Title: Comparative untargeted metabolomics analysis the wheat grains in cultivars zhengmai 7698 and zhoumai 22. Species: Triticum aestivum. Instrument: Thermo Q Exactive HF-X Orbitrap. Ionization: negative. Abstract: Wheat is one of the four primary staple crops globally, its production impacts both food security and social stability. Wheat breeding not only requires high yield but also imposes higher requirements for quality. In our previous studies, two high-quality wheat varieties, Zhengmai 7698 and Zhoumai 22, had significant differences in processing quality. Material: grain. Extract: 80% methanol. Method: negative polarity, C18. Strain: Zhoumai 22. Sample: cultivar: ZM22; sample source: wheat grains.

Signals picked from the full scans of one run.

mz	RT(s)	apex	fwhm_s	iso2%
691.2343	332	2.1e6	4	-
357.1555	332	2.1e6	10	-
707.2578	332	2.1e6	4	-
393.2759	332	1.8e6	7	-
137.0010	332	1.7e6	26	-
693.2013	332	1.6e6	6	-
745.2711	332	1.6e6	4	-
1121.3361	332	1.6e6	3	-
471.1510	332	1.5e6	4	-
343.1192	332	1.5e6	3	-
333.1096	332	1.5e6	4	-
197.0425	332	1.5e6	2	-
203.0920	332	1.5e6	4	-
873.2818	332	1.4e6	3	-
473.1457	332	1.3e6	3	-
563.1775	332	9.2e6	5	-
130.0863	332	9.1e6	5	-
136.0156	332	7.6e6	5	-
250.9948	332	6.7e6	15	-
577.1570	332	6.7e6	5	-
162.9977	332	6.5e6	19	-
211.0972	332	5.1e6	4	-
245.0931	332	4.5e6	5	-
433.1508	332	4.0e6	6	-
457.1719	332	3.5e6	12	-
745.2356	332	3.4e6	5	-
305.1238	332	2.1e6	4	-
501.1973	332	2.1e6	4	-
529.2294	332	1.9e6	5	-
803.2785	332	1.9e6	5	-
417.1065	332	1.6e6	2	-
238.0696	332	1.6e6	3	-
381.1923	332	1.4e6	4	-
365.1819	333	7.3e6	5	-
319.0856	333	4.9e6	5	-
113.0597	333	3.4e6	4	-
409.2826	333	3.4e6	6	-
227.1287	333	3.4e6	8	-
223.0974	333	3.2e6	5	-
451.0676	333	2.6e6	9	-
641.2258	333	2.5e6	4	-
230.1396	333	1.9e6	3	-
207.0076	333	1.9e6	26	-
313.0315	333	1.8e6	33	-
585.1597	333	1.5e6	4	-
781.2214	333	1.4e6	4	-
163.0393	334	7.0e6	5	-
237.0407	334	6.1e6	8	-
387.1092	334	3.3e6	6	-
251.0924	334	2.2e6	5	-
425.1436	334	1.5e6	6	-
537.1808	334	1.4e6	4	-
773.2652	334	1.3e6	6	-
247.1186	334	1.3e6	4	-
207.1023	334	1.3e6	4	-
399.0968	334	6.5e6	4	-
268.0806	334	4.0e6	5	-
409.0758	334	3.4e6	5	-
119.0491	334	3.2e6	4	-
228.0876	334	2.3e6	5	-
247.0194	334	2.0e6	47	-
210.0768	334	1.6e6	4	-
164.0709	334	1.3e6	8	-
715.2251	335	5.3e6	5	-
221.0453	335	5.0e6	5	-
280.0827	335	4.5e6	4	-
401.0876	335	3.2e6	5	-
134.0363	335	3.2e6	5	-
178.0265	335	2.7e6	4	-
354.1017	335	2.5e6	4	-
133.0285	335	2.3e6	5	-
428.1562	335	2.2e6	4	-
206.0819	335	2.1e6	9	-
149.0599	335	1.8e6	4	-
151.1119	335	1.7e6	4	-
291.1451	335	1.5e6	4	-
302.0649	335	1.4e6	2	-
691.2648	335	1.4e6	4	-
213.1129	335	1.4e6	14	-
281.1006	335	1.3e6	2	-
147.0806	335	8.2e6	5	-
165.0913	335	6.8e6	4	-
158.0815	335	6.0e6	6	-
423.1879	335	3.5e6	5	-
378.1771	335	3.3e6	6	-
363.1302	335	1.9e6	6	-
125.0597	335	1.8e6	4	-
175.0757	335	1.8e6	3	-
567.1877	335	1.6e6	5	-
1273.3810	335	1.5e6	3	-
559.2032	335	1.4e6	3	-
741.2412	336	7.7e6	5	-
623.1624	336	7.4e6	5	-
471.1848	336	5.9e6	5	-
593.1521	336	5.9e6	5	-
357.0983	336	5.4e6	6	-
771.2516	336	4.8e6	6	-
385.0935	336	4.0e6	5	-
981.2655	336	3.9e6	5	-
429.2133	336	3.4e6	15	-
685.2155	336	3.2e6	5	-
214.1081	336	2.7e6	5	-
613.1547	336	2.7e6	5	-
491.1201	336	2.6e6	5	-
613.3347	336	2.6e6	8	-
234.9834	336	2.4e6	10	-
1155.3944	336	2.4e6	6	-
657.2200	336	2.2e6	4	-
705.2418	336	2.0e6	8	-
521.1306	336	1.9e6	4	-
571.3243	336	1.8e6	5	-
735.2158	336	1.8e6	7	-
1139.3616	336	1.7e6	5	-
595.3237	336	1.6e6	7	-
657.3256	336	1.6e6	4	-
159.0059	336	1.4e6	43	-
487.0908	336	1.3e6	2	-
579.2307	336	1.3e6	3	-
437.2761	337	7.9e6	9	-
257.0045	337	5.3e6	38	-
417.1197	337	3.4e6	6	-
271.0207	337	3.2e6	38	-
519.1512	337	2.6e6	4	-
809.2645	337	2.0e6	5	-
207.0659	337	1.9e6	4	-
204.0662	337	2.7e6	4	-
965.3091	337	2.3e6	5	-
192.0661	337	2.0e6	4	-
405.2510	337	2.0e6	15	-
391.2710	338	9.1e6	8	-
159.0655	338	4.8e6	4	-
597.3395	338	4.2e6	6	-
174.9977	338	4.0e6	18	-
1327.3926	338	3.9e6	5	43
437.1668	338	3.8e6	5	-
469.1703	338	3.0e6	9	-
439.1828	338	1.9e6	4	-
392.1717	338	1.8e6	4	-
627.2088	338	1.8e6	4	-
179.0345	338	1.6e6	7	-
447.1665	338	1.5e6	4	-
641.3301	338	1.4e6	4	-
929.2725	338	1.3e6	2	-
517.1388	338	3.9e6	4	-
215.0921	338	3.0e6	5	-
401.1243	338	2.7e6	6	-
283.1186	338	2.1e6	8	-
757.2718	338	2.1e6	4	-
239.1399	338	1.7e6	13	-
269.1396	338	1.6e6	6	-
711.2300	338	1.6e6	3	-
583.2189	338	1.4e6	6	-
345.0376	338	1.3e6	28	-
467.1537	339	7.8e6	5	-
317.0046	339	5.3e6	74	-
441.1172	339	5.0e6	5	-
597.1985	339	4.1e6	6	-
255.0260	339	3.7e6	29	-
443.1928	339	3.1e6	10	-
435.2609	339	2.6e6	16	-
329.1397	339	2.5e6	4	-
223.1450	339	2.3e6	12	-
335.1715	339	2.0e6	5	-
727.2618	339	1.9e6	6	-
425.2662	339	1.8e6	25	-
273.1346	339	1.5e6	4	-
769.2364	339	1.5e6	2	-
493.2293	339	1.4e6	9	-
525.2554	339	1.3e6	2	-
755.2567	339	1.3e6	3	-
371.1348	339	6.7e6	5	-
274.9952	339	5.3e6	53	-
551.3082	339	4.9e6	21	-
549.2924	339	4.4e6	19	-
371.1139	339	4.1e6	6	-
236.9792	339	4.0e6	14	-
195.0631	339	3.5e6	4	-
175.1121	339	3.3e6	5	-
177.0550	339	3.1e6	4	-
353.1031	339	2.8e6	5	-
407.2538	339	2.6e6	10	-
643.2400	339	2.6e6	13	-
421.1486	339	2.5e6	4	-
147.0443	339	2.5e6	5	-
557.3451	339	2.2e6	5	-
697.3662	339	2.2e6	18	-
435.1877	339	2.2e6	5	-
343.0822	339	2.1e6	4	-
502.2662	339	2.0e6	8	-
1011.3524	339	1.7e6	5	-
273.0169	340	8.8e6	18	-
188.9971	340	4.6e6	35	-
441.1768	340	4.4e6	5	-
389.2446	340	4.0e6	5	-
331.0209	340	3.6e6	62	-
623.3293	340	3.5e6	8	-
485.1668	340	3.3e6	5	-
132.9896	340	3.0e6	57	-
317.1607	340	2.9e6	5	-
283.0201	340	2.5e6	50	-
